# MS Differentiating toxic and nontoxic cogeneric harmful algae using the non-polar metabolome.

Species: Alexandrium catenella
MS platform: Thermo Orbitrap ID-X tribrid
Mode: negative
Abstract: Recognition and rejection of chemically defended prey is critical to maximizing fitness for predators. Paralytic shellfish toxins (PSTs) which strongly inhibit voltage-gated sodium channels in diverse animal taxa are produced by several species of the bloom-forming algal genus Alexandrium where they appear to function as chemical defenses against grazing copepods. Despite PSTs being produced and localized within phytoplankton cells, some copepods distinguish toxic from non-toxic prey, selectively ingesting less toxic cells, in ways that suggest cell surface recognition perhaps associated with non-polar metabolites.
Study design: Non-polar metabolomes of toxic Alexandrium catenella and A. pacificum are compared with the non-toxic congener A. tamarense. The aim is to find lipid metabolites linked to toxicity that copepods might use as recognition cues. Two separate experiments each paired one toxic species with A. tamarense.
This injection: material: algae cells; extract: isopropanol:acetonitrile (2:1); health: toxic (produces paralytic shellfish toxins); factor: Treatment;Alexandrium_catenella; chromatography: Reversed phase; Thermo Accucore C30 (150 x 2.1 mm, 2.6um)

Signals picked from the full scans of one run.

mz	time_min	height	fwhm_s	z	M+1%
748.431	2.23	1.5e5	4	-	-
520.387	2.23	1.3e5	4	-	-
924.570	2.23	1.1e5	14	-	-
903.475	2.23	1.1e5	20	-	-
885.501	2.23	9.9e4	8	-	-
980.575	2.23	9.5e4	9	-	-
908.944	2.23	9.3e4	3	-	-
354.220	2.23	9.3e4	2	-	-
1023.473	2.23	9.0e4	8	1	76
711.231	2.24	5.3e5	4	1	51
737.415	2.24	3.7e5	6	1	41
911.442	2.24	3.3e5	4	1	53
957.431	2.24	3.2e5	4	1	64
941.437	2.24	2.4e5	5	-	-
939.421	2.24	1.4e5	3	-	-
223.029	2.24	1.2e5	3	-	-
398.291	2.24	1.1e5	2	-	-
250.995	2.24	9.5e4	19	-	-
1044.935	2.24	8.8e4	4	-	-
833.425	2.25	3.2e5	6	1	51
467.375	2.25	2.4e5	6	1	25
581.140	2.25	2.3e5	3	1	26
239.060	2.25	2.3e5	4	-	-
895.447	2.25	2.3e5	4	1	51
797.449	2.25	2.2e5	5	1	64
659.401	2.25	2.1e5	2	1	41
355.019	2.25	1.7e5	14	-	-
724.464	2.25	1.7e5	4	-	-
710.448	2.25	1.5e5	5	-	-
899.462	2.25	1.4e5	13	1	54
1015.528	2.25	1.1e5	4	-	-
906.559	2.25	1.1e5	15	1	63
815.415	2.25	1.0e5	3	-	-
926.531	2.25	9.6e4	15	-	-
965.583	2.25	9.6e4	9	-	-
779.438	2.25	8.8e4	10	-	-
939.131	2.25	8.5e4	3	-	-
720.490	2.26	3.4e5	3	1	41
782.470	2.26	2.4e5	3	1	51
313.079	2.26	1.3e5	3	-	-
482.349	2.26	1.2e5	2	-	-
1265.982	2.26	1.0e5	51	-	-
893.431	2.26	1.0e5	3	-	-
699.195	2.26	8.9e4	5	-	-
916.510	2.27	2.6e5	4	1	41
478.391	2.27	2.6e5	3	1	37
942.440	2.27	1.7e5	4	-	-
901.478	2.27	1.6e5	7	1	68
719.441	2.27	8.7e4	3	-	-
1535.882	2.27	8.7e4	3	-	-
271.228	2.28	4.5e5	4	1	20
1033.539	2.28	3.6e5	8	1	66
439.380	2.28	2.7e5	3	1	35
759.923	2.28	2.5e5	4	2	57
977.600	2.28	1.9e5	2	1	55
817.430	2.28	1.9e5	6	1	67
737.933	2.28	1.8e5	2	-	-
622.417	2.28	1.6e5	4	1	37
869.470	2.28	1.5e5	8	-	-
944.552	2.28	1.5e5	4	1	47
726.480	2.28	1.4e5	3	-	-
800.532	2.28	1.2e5	4	-	-
685.417	2.28	9.7e4	4	-	-
913.455	2.28	9.6e4	5	-	-
835.422	2.28	9.4e4	5	-	-
736.432	2.29	4.8e5	4	2	111
816.527	2.29	3.0e5	4	1	44
665.412	2.29	3.0e5	3	1	64
299.099	2.29	2.8e5	22	-	-
471.333	2.29	2.5e5	4	-	-
1038.563	2.29	2.0e5	4	-	-
1025.489	2.29	1.8e5	8	1	63
835.441	2.29	8.5e4	8	-	-
1025.525	2.29	8.5e4	3	-	-
741.354	2.30	4.3e5	3	1	30
789.456	2.30	2.1e5	3	-	-
803.472	2.30	2.0e5	4	1	40
379.234	2.30	2.0e5	3	-	-
990.552	2.30	1.6e5	8	1	51
874.504	2.30	1.4e5	9	-	-
409.263	2.30	1.4e5	3	-	-
717.436	2.30	1.2e5	9	-	-
1103.542	2.30	9.8e4	8	-	-
399.009	2.30	9.6e4	18	-	-
456.161	2.30	9.4e4	3	-	-
537.018	2.30	8.6e4	70	-	-
1213.722	2.31	3.8e5	3	2	133
1109.675	2.31	2.0e5	4	2	103
907.510	2.31	1.7e5	4	1	46
884.530	2.31	1.5e5	4	1	56
1192.211	2.31	1.3e5	3	-	-
835.488	2.31	1.3e5	4	-	-
1022.568	2.31	1.2e5	6	-	-
655.338	2.31	1.2e5	3	-	-
1191.203	2.31	9.7e4	3	-	-
771.454	2.31	8.9e4	2	-	-
875.520	2.32	5.1e5	4	1	52
427.158	2.32	5.0e5	3	-	-
1455.424	2.32	4.2e5	2	1	86
977.143	2.32	3.6e5	3	2	135
355.228	2.32	3.1e5	3	1	29
449.312	2.32	2.6e5	3	-	-
1117.673	2.32	1.6e5	3	2	140
857.506	2.32	1.4e5	2	-	-
1357.925	2.32	1.4e5	3	1	93
1204.717	2.32	1.4e5	4	2	113
977.658	2.32	1.4e5	3	1	54
866.483	2.32	1.1e5	7	-	-
973.549	2.32	9.6e4	3	-	-
453.290	2.32	8.4e4	3	-	-
720.444	2.33	3.6e5	3	2	52
787.573	2.33	3.5e5	3	1	53
989.549	2.33	2.8e5	6	-	-
173.435	2.33	1.9e5	8	-	-
880.543	2.33	1.6e5	5	-	-
437.258	2.33	1.5e5	3	-	-
787.477	2.33	1.5e5	7	1	67
490.072	2.33	1.5e5	2	-	-
591.357	2.33	1.4e5	3	-	-
295.228	2.33	1.4e5	3	-	-
488.075	2.33	1.3e5	3	-	-
964.580	2.33	1.1e5	7	-	-
619.019	2.33	9.8e4	23	-	-
1765.952	2.33	8.9e4	7	-	-
197.808	2.34	4.2e5	4	-	-
195.811	2.34	4.0e5	4	-	-
411.359	2.34	3.1e5	3	-	-
199.805	2.34	2.6e5	4	-	-
231.932	2.34	2.5e5	6	-	-
381.337	2.34	2.4e5	3	-	-
174.829	2.34	2.4e5	4	-	-
172.832	2.34	2.2e5	4	-	-
846.538	2.34	1.8e5	4	-	-
940.564	2.34	1.3e5	9	-	-
717.938	2.34	1.0e5	4	-	-
174.827	2.35	1.8e5	4	-	-
512.360	2.35	1.5e5	6	-	-
200.859	2.35	1.3e5	6	-	-
1024.518	2.35	1.1e5	2	-	-
651.339	2.35	1.1e5	3	-	-
894.541	2.35	5.1e5	10	1	50
1157.740	2.35	4.5e5	3	2	168
954.632	2.35	2.7e5	4	1	64
987.497	2.35	2.0e5	4	1	61
847.541	2.35	2.0e5	6	-	-
467.014	2.35	8.7e4	7	-	-
667.420	2.35	8.5e4	5	-	-
991.577	2.36	4.8e5	3	1	64
1002.617	2.36	3.2e5	4	1	58
839.564	2.36	2.1e5	6	1	59
996.523	2.36	1.3e5	2	-	-
551.034	2.36	8.7e4	4	-	-
860.562	2.36	8.4e4	3	-	-
890.564	2.37	3.2e5	14	1	64
894.596	2.37	2.2e5	4	-	-
995.520	2.37	1.2e5	3	-	-
502.331	2.37	1.1e5	3	-	-
429.286	2.38	4.6e5	4	-	-
861.420	2.38	4.0e5	8	1	45
909.526	2.38	3.9e5	3	1	33
889.499	2.38	3.9e5	5	1	44
391.252	2.38	3.0e5	3	-	-
1053.520	2.38	2.7e5	8	-	-
455.411	2.38	2.0e5	3	-	-
866.510	2.38	1.8e5	6	-	-
573.430	2.38	1.6e5	2	-	-
437.268	2.38	1.6e5	3	-	-
469.390	2.38	1.4e5	2	-	-
701.449	2.38	9.3e4	3	-	-
933.481	2.38	8.9e4	3	-	-
783.457	2.39	4.0e5	3	1	41
297.244	2.39	3.8e5	3	-	-
785.426	2.39	3.3e5	3	1	56
427.201	2.39	3.1e5	4	-	-
757.420	2.39	3.0e5	3	-	-
443.302	2.39	3.0e5	3	-	-
453.395	2.39	2.5e5	4	-	-
837.537	2.39	2.3e5	3	-	-
573.310	2.39	2.1e5	3	-	-
413.247	2.39	2.1e5	3	-	-
859.452	2.39	2.0e5	3	-	-
475.344	2.39	1.8e5	4	-	-
431.332	2.39	1.5e5	3	-	-
773.519	2.39	1.4e5	3	-	-
623.506	2.39	1.3e5	3	-	-
895.510	2.39	1.3e5	4	-	-
473.293	2.39	1.2e5	4	-	-
463.344	2.39	1.0e5	4	-	-
743.405	2.39	9.9e4	3	-	-
859.573	2.39	9.9e4	3	-	-
805.486	2.39	9.9e4	4	-	-
861.457	2.39	9.4e4	4	-	-
927.535	2.39	9.1e4	3	-	-
567.463	2.39	8.7e4	15	-	-
457.333	2.40	4.7e5	3	1	29
847.488	2.40	4.6e5	3	1	43
831.458	2.40	4.2e5	3	1	32
997.810	2.40	3.5e5	3	1	41
509.362	2.40	3.2e5	2	-	-
481.300	2.40	3.2e5	3	1	38
779.462	2.40	3.1e5	5	-	-
641.440	2.40	2.9e5	3	-	-
173.436	2.40	2.7e5	7	-	-
299.259	2.40	2.7e5	3	-	-
781.428	2.40	2.5e5	3	-	-
451.380	2.40	2.5e5	4	-	-
829.397	2.40	2.3e5	3	-	-
553.389	2.40	2.3e5	3	-	-
597.413	2.40	2.3e5	3	-	-
911.484	2.40	2.2e5	4	1	53
1333.809	2.40	2.1e5	3	-	-
433.260	2.40	2.0e5	3	-	-
869.473	2.40	1.9e5	3	1	68
783.426	2.40	1.6e5	3	-	-
895.555	2.40	1.5e5	3	-	-
495.406	2.40	1.4e5	6	-	-
255.233	2.40	1.4e5	5	-	-
397.369	2.40	1.3e5	3	-	-
702.462	2.40	1.3e5	3	-	-
856.580	2.40	1.1e5	6	-	-
921.526	2.41	4.5e5	4	1	58
803.509	2.41	4.2e5	3	1	46
707.420	2.41	4.2e5	3	1	43
787.427	2.41	4.0e5	4	1	58
604.425	2.41	3.6e5	4	-	-
786.387	2.41	3.5e5	2	-	-
716.478	2.41	3.4e5	3	1	47
877.499	2.41	3.1e5	3	1	46
784.427	2.41	2.9e5	3	-	-
845.527	2.41	2.9e5	4	-	-
641.390	2.41	2.5e5	3	-	-
884.509	2.41	2.5e5	5	1	55
285.244	2.41	2.3e5	4	-	-
1724.520	2.41	2.3e5	3	-	-
585.364	2.41	2.2e5	3	-	-
685.466	2.41	2.1e5	3	-	-
913.499	2.41	2.1e5	4	1	59
737.461	2.41	2.1e5	3	-	-
481.333	2.41	2.1e5	2	-	-
687.337	2.41	1.9e5	3	-	-
606.441	2.41	1.9e5	3	-	-
807.452	2.41	1.8e5	3	-	-
831.503	2.41	1.7e5	2	1	45
465.336	2.41	1.7e5	3	-	-
1334.310	2.41	1.6e5	2	-	-
861.503	2.41	1.5e5	4	-	-
881.450	2.41	1.5e5	3	-	-
905.531	2.41	1.4e5	7	-	-
893.540	2.41	1.3e5	4	-	-
777.447	2.41	1.3e5	6	-	-
369.301	2.41	1.3e5	3	-	-
781.478	2.41	1.3e5	3	-	-
449.328	2.41	1.3e5	3	-	-
927.494	2.41	1.2e5	4	-	-
875.572	2.41	9.9e4	10	-	-
863.417	2.41	9.4e4	6	-	-
723.415	2.41	9.3e4	6	-	-
311.169	2.41	9.3e4	3	-	-
766.450	2.41	9.2e4	3	-	-
691.405	2.41	9.1e4	4	-	-
801.495	2.41	8.8e4	4	-	-
863.518	2.41	8.7e4	3	-	-
435.279	2.41	8.5e4	4	-	-
430.195	2.42	4.8e5	4	1	36
897.505	2.42	3.2e5	4	1	72
156.981	2.42	3.1e5	5	-	-
812.514	2.42	2.8e5	3	1	59
829.524	2.42	2.5e5	3	1	39
967.567	2.42	2.2e5	3	1	48
1008.606	2.42	2.0e5	5	1	69
701.430	2.42	2.0e5	4	-	-
812.403	2.42	1.8e5	2	-	-
929.494	2.42	1.8e5	6	1	60
846.476	2.42	1.5e5	3	-	-
895.489	2.42	1.5e5	5	-	-
473.307	2.42	1.4e5	6	-	-
455.192	2.42	1.4e5	4	-	-
689.448	2.42	1.3e5	4	-	-
829.421	2.42	1.3e5	3	-	-
1031.642	2.42	1.2e5	3	-	-
599.380	2.42	1.2e5	4	-	-
871.543	2.42	1.1e5	3	-	-
506.386	2.42	9.3e4	3	-	-
590.369	2.43	4.0e5	2	1	30
542.363	2.43	3.6e5	2	-	-
552.392	2.43	3.3e5	3	-	-
682.436	2.43	2.3e5	3	-	-
874.518	2.43	1.8e5	3	-	-
473.328	2.43	1.5e5	2	-	-
376.271	2.43	1.4e5	5	-	-
339.254	2.43	1.2e5	3	-	-
767.441	2.43	9.6e4	3	-	-
750.410	2.43	9.5e4	3	-	-
681.401	2.44	5.0e5	6	1	47
892.580	2.44	5.0e5	13	1	59
1728.034	2.44	3.5e5	6	1	55
1297.624	2.44	3.2e5	3	1	65
869.575	2.44	2.6e5	4	1	58
883.591	2.44	2.3e5	4	1	57
618.364	2.44	2.0e5	3	-	-
748.485	2.44	1.5e5	3	-	-
992.611	2.44	1.2e5	14	1	67
826.533	2.44	1.2e5	6	-	-
863.436	2.44	9.9e4	8	-	-
156.066	2.44	9.2e4	14	-	-
174.956	2.44	9.2e4	18	-	-
200.859	2.44	8.9e4	4	-	-
908.575	2.45	4.9e5	8	1	54
746.470	2.45	4.5e5	3	1	39
438.267	2.45	3.5e5	3	-	-
972.583	2.45	3.2e5	3	1	41
953.532	2.45	2.9e5	3	1	90
666.368	2.45	2.2e5	2	-	-
973.518	2.45	1.9e5	4	-	-
665.406	2.45	1.8e5	8	1	62
665.355	2.45	1.7e5	6	-	-
975.582	2.45	1.7e5	6	1	50
744.423	2.45	1.5e5	3	-	-
1251.825	2.45	1.5e5	3	-	-
437.023	2.45	1.3e5	8	-	-
1054.524	2.45	1.3e5	8	-	-
734.394	2.45	1.3e5	3	-	-
810.574	2.45	1.1e5	3	-	-
226.995	2.45	1.0e5	9	-	-
653.344	2.45	1.0e5	4	-	-
889.452	2.45	9.7e4	9	-	-
868.522	2.46	3.4e5	3	1	69
459.291	2.46	2.2e5	3	-	-
827.517	2.46	1.9e5	6	-	-
1071.550	2.46	1.7e5	3	-	-
402.271	2.46	1.6e5	3	-	-
449.270	2.46	1.5e5	2	-	-
475.358	2.46	1.4e5	3	-	-
621.377	2.46	1.3e5	3	-	-
938.609	2.46	1.3e5	3	-	-
487.020	2.46	1.2e5	33	-	-
909.611	2.46	1.1e5	3	-	-
430.270	2.46	1.1e5	7	-	-
469.030	2.46	1.1e5	8	-	-
242.987	2.46	1.1e5	8	-	-
351.008	2.46	9.5e4	27	-	-
970.627	2.46	3.5e5	4	1	60
695.453	2.46	1.8e5	3	1	53
391.001	2.46	1.0e5	9	-	-
1566.966	2.46	9.9e4	3	-	-
905.579	2.47	5.0e5	3	1	45
1027.554	2.47	4.7e5	4	1	73
441.204	2.47	1.9e5	3	-	-
1030.555	2.47	1.9e5	2	-	-
405.268	2.47	1.9e5	3	-	-
509.422	2.47	1.5e5	10	-	-
373.010	2.47	1.5e5	14	-	-
867.559	2.47	1.4e5	7	1	64
1043.337	2.47	1.1e5	2	-	-
1665.958	2.48	1.5e5	25	-	-
862.569	2.48	1.1e5	11	1	75
613.395	2.48	1.1e5	5	-	-
755.470	2.48	9.6e4	4	-	-
250.995	2.48	9.5e4	6	-	-
419.032	2.48	9.3e4	11	-	-
273.017	2.48	8.4e4	8	-	-
595.421	2.49	4.2e5	5	1	37
701.402	2.49	4.1e5	4	1	46
830.543	2.49	3.8e5	4	1	64
789.492	2.49	2.5e5	4	1	46
936.606	2.49	2.4e5	4	1	56
842.422	2.49	2.3e5	4	1	42
485.349	2.49	1.9e5	4	-	-
930.574	2.49	1.8e5	6	1	77
758.423	2.49	1.3e5	5	-	-
683.417	2.49	1.3e5	5	1	44
659.391	2.49	9.3e4	9	-	-
742.444	2.50	3.5e5	4	1	47
1135.570	2.50	1.9e5	4	1	52
657.354	2.50	1.5e5	3	-	-
808.478	2.50	1.4e5	3	-	-
291.008	2.50	1.4e5	17	-	-
657.375	2.50	1.1e5	5	-	-
683.391	2.50	1.0e5	7	-	-
519.027	2.50	9.9e4	23	-	-
505.011	2.50	9.1e4	9	-	-
358.994	2.50	8.9e4	8	-	-
515.016	2.50	8.9e4	7	-	-
781.420	2.51	4.7e5	4	1	42
403.264	2.51	4.6e5	4	1	32
513.381	2.51	2.4e5	4	-	-
744.454	2.51	1.3e5	4	-	-
311.259	2.51	1.2e5	3	-	-
856.437	2.51	1.2e5	4	1	53
524.278	2.51	1.1e5	3	-	-
204.989	2.51	1.0e5	6	-	-
405.017	2.51	9.9e4	9	-	-
192.989	2.51	9.5e4	13	-	-
355.321	2.51	8.4e4	3	-	-
815.508	2.52	4.3e5	4	1	54
853.475	2.52	2.1e5	4	-	-
481.427	2.52	2.0e5	4	1	47
355.019	2.52	1.2e5	8	-	-
518.327	2.52	1.2e5	3	-	-
1113.926	2.52	1.0e5	6	-	-
